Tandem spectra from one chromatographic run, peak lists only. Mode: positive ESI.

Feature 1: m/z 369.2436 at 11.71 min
strong (>30%): 369.243
medium (5-30%): 154.078 196.934 214.945 272.965 274.981
weak (<5%): 81.070 95.049 95.085 107.086 109.101 136.898 137.906 232.956 290.978 308.131 333.278 351.233

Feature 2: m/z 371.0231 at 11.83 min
strong (>30%): 371.022
medium (5-30%): 91.057 154.078 214.945 216.946 268.978 285.009 355.070
weak (<5%): 81.070 95.049 95.085 96.995 114.073 138.899 139.906 145.031 196.935 198.935 232.956 234.955 272.965 274.961 274.981 276.982 299.062 303.020 336.263 336.297

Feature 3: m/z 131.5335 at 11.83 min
strong (>30%): 88.004 97.010
medium (5-30%): 115.964 116.972
weak (<5%): 78.999 106.015 111.020

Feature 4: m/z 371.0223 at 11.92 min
strong (>30%): 371.022
medium (5-30%): 91.057 154.078 214.945 216.946 274.980 285.009 355.070
weak (<5%): 95.049 114.073 138.899 139.906 167.056 196.935 198.935 232.955 234.955 266.998 268.979 272.966 276.981 294.251 299.061 303.019 336.262 336.298 355.112

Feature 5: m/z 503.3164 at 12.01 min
strong (>30%): 461.275 485.312
weak (<5%): 174.972

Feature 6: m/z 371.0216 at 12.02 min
strong (>30%): 371.022
medium (5-30%): 91.057 154.078 214.945 216.946 274.984 285.009 355.070
weak (<5%): 95.049 114.073 139.906 145.032 167.056 196.935 198.935 232.955 234.954 268.978 272.966 276.982 284.979 285.041 299.061 303.020 336.261 336.298

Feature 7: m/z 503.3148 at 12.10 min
strong (>30%): 461.275 485.311
weak (<5%): 174.972

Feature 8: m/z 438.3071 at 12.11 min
strong (>30%): 171.014 403.270
medium (5-30%): 153.003 227.201
weak (<5%): 83.086 97.101 194.030 266.285 385.261

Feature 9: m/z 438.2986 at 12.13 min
strong (>30%): 171.014 227.201 403.270
medium (5-30%): 153.003
weak (<5%): 83.086 89.060 95.086 97.101 133.086 266.284 385.260

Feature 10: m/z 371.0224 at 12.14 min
strong (>30%): 371.022
medium (5-30%): 91.057 154.078 214.945 216.946 274.985 285.009 355.070
weak (<5%): 93.037 95.049 95.085 114.074 138.899 139.906 167.056 196.935 198.934 232.956 234.954 266.999 268.978 272.965 276.982 299.061 303.019 336.297

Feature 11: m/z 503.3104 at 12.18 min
strong (>30%): 461.275 485.311
medium (5-30%): 89.060 121.065 133.086 165.091 174.972 292.235 360.210
weak (<5%): 85.101 177.112 248.208 359.205 486.351

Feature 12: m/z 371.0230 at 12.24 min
strong (>30%): 371.022
medium (5-30%): 91.057 154.078 214.946 216.945 268.978 274.985 285.009 355.070
weak (<5%): 93.037 95.049 95.086 114.073 139.906 167.056 196.935 198.935 232.956 234.955 259.058 266.999 272.965 276.982 299.061 303.020 336.296

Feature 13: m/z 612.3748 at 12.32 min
strong (>30%): 517.283 612.371
medium (5-30%): 91.058 214.986 230.981 232.996 248.991 559.331 594.337
weak (<5%): 75.026 93.037

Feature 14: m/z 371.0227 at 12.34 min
strong (>30%): 371.022
medium (5-30%): 91.057 154.078 214.945 216.946 268.978 274.984 285.009 355.070
weak (<5%): 95.049 114.073 121.065 139.906 196.935 198.935 228.132 232.956 234.954 266.999 272.966 276.982 299.061 303.020 336.297

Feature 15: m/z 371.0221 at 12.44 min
strong (>30%): 91.057 371.022
medium (5-30%): 154.078 214.945 216.946 268.978 274.984 285.009 303.020 355.071
weak (<5%): 95.049 114.074 139.907 167.055 196.934 198.935 232.956 234.955 266.999 272.966 276.981 299.061 336.297

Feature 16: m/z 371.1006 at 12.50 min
strong (>30%): 91.057 154.078 285.009 355.070
medium (5-30%): 196.935 214.945 216.945 268.978 274.984 276.982 299.061 303.020 336.298
weak (<5%): 93.037 95.049 114.073 139.907 167.055 198.935 232.955 234.954 266.998 272.965 283.030

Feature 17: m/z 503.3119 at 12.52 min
strong (>30%): 460.250 461.275 485.312
medium (5-30%): 340.293 442.241
weak (<5%): 120.966 174.972 458.349

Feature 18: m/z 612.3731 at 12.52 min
strong (>30%): 517.283 612.372
medium (5-30%): 214.985 248.991 559.330 594.336
weak (<5%): 91.057 93.037 230.981 232.997

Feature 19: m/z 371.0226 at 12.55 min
strong (>30%): 371.022
medium (5-30%): 91.057 154.078 214.945 268.978 274.984 285.009 355.070
weak (<5%): 95.049 114.073 139.906 153.070 167.056 196.934 198.935 216.946 232.956 234.953 266.999 272.966 276.982 290.978 299.061 303.020 336.298

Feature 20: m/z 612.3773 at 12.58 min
strong (>30%): 517.283 612.371
medium (5-30%): 214.986 230.981 248.992 559.331 594.338
weak (<5%): 91.057 93.037 232.997

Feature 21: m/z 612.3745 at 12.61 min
strong (>30%): 517.283 612.371
medium (5-30%): 91.057 93.037 214.986 230.981 248.991 559.330 594.339
weak (<5%): 232.996

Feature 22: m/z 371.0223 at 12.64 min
strong (>30%): 371.022
medium (5-30%): 91.057 154.078 214.945 268.977 274.983 285.009 355.070
weak (<5%): 91.928 95.049 139.907 196.935 198.935 216.946 232.956 234.955 266.999 272.966 276.982 299.061 303.021 308.304 336.297

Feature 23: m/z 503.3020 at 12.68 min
strong (>30%): 461.275 485.311 503.299
medium (5-30%): 340.293 460.253
weak (<5%): 91.926 91.931 120.966 130.863 140.026 174.972 343.666 349.309 403.836

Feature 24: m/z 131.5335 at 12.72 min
strong (>30%): 88.004 97.010
medium (5-30%): 115.964 116.972
weak (<5%): 78.999 106.015 111.020

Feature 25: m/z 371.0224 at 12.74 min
strong (>30%): 371.022
medium (5-30%): 91.057 154.078 214.945 268.979 274.983 285.010 336.298 355.070
weak (<5%): 91.930 95.049 114.074 138.899 139.906 167.056 196.935 198.935 216.945 232.956 234.953 266.999 272.966 276.982 299.062 303.020 308.303

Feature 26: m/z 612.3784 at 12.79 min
strong (>30%): 517.283
medium (5-30%): 214.986 230.981 248.991 559.330 594.340 612.371
weak (<5%): 91.057 93.037 232.997

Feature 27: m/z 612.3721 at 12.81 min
strong (>30%): 517.283
medium (5-30%): 214.986 230.981 248.991 559.330 594.335 612.372
weak (<5%): 91.058 93.037 232.996

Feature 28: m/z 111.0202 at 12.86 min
strong (>30%): 88.004 97.010
weak (<5%): 106.015

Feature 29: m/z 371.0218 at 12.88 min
strong (>30%): 91.057 371.022
medium (5-30%): 154.078 214.945 216.946 268.978 274.983 285.009 336.297 355.070
weak (<5%): 95.049 116.071 139.907 167.055 196.934 198.935 232.956 234.953 267.000 272.966 276.981 283.030 299.060 300.275 303.020 363.734

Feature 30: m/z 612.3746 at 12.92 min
strong (>30%): 517.283
medium (5-30%): 214.985 248.991 559.330 594.339 612.372
weak (<5%): 91.057 93.037 230.982 232.997

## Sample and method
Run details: blank injection
